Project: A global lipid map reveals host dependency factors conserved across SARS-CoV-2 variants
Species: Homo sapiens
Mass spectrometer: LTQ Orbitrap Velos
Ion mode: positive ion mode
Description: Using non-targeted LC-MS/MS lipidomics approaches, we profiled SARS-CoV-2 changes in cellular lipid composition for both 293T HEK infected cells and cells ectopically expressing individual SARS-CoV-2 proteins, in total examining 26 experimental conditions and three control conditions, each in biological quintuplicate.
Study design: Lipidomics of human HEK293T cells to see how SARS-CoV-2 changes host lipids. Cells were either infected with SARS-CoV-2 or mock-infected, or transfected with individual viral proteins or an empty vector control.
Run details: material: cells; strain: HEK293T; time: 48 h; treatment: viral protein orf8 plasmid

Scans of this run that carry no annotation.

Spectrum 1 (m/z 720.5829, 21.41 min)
above 30% of base peak at m/z 184.0801.
10-30% at m/z 185.0537,186.1337.
below 10% at m/z 479.4388,480.4268,482.4654,578.7853,579.6303.

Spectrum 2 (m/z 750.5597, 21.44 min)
above 30% of base peak at m/z 184.0706.
10-30% at m/z 185.0907,364.2660,626.7503,663.5226.
below 10% at m/z 185.8107,387.4200,607.4634,625.5998,706.6957.

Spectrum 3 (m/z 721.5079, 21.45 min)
above 30% of base peak at m/z 184.0739,185.0775,186.0782.
below 10% at m/z 187.0816,273.1031,324.1761,434.4000,510.4170,557.4214,680.7445.

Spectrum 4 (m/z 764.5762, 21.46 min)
above 30% of base peak at m/z 102.1279,184.0739,387.2902.
10-30% at m/z 185.0778,378.2771.
below 10% at m/z 95.0857,107.0859,119.0854,186.0777,280.3001.

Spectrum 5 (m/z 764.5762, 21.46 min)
above 30% of base peak at m/z 378.3033,387.2797.
10-30% at m/z 406.2809,746.7193.
below 10% at m/z 184.0328,359.2768,404.3952,640.7104,663.3222,746.1024.

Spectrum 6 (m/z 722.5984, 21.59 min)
above 30% of base peak at m/z 184.0703,185.0747.
10-30% at m/z 186.0629.
below 10% at m/z 705.5239.

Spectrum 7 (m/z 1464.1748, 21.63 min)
above 30% of base peak at m/z 720.5594,721.5847,744.5366,745.5893.
10-30% at m/z 734.5936,735.6371,758.5916,759.5850.
below 10% at m/z 927.8026,928.6566.

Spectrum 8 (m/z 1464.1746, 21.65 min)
above 30% of base peak at m/z 720.5756,744.6260.
10-30% at m/z 734.6339,743.7642,758.7399.
below 10% at m/z 721.2294,746.5935,903.6533,927.7201,1405.1215.

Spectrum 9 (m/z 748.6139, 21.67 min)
above 30% of base peak at m/z 184.0641,705.5324.
10-30% at m/z 185.0978,607.6013.
below 10% at m/z 186.0856,386.3924,465.4225,483.2906,625.6830,706.2436.

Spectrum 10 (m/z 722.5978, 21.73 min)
above 30% of base peak at m/z 184.0738.
10-30% at m/z 185.0774,186.0782.
below 10% at m/z 125.0002,184.0531.

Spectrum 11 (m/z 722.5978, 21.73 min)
above 30% of base peak at m/z 184.0342.
10-30% at m/z 185.0331,186.0073.
below 10% at m/z 705.5884.

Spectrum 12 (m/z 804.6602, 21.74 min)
above 30% of base peak at m/z 419.3468,605.4959,663.6099,745.5314,761.5073.
10-30% at m/z 184.1753,418.1592,420.3764,619.7171,746.6347.
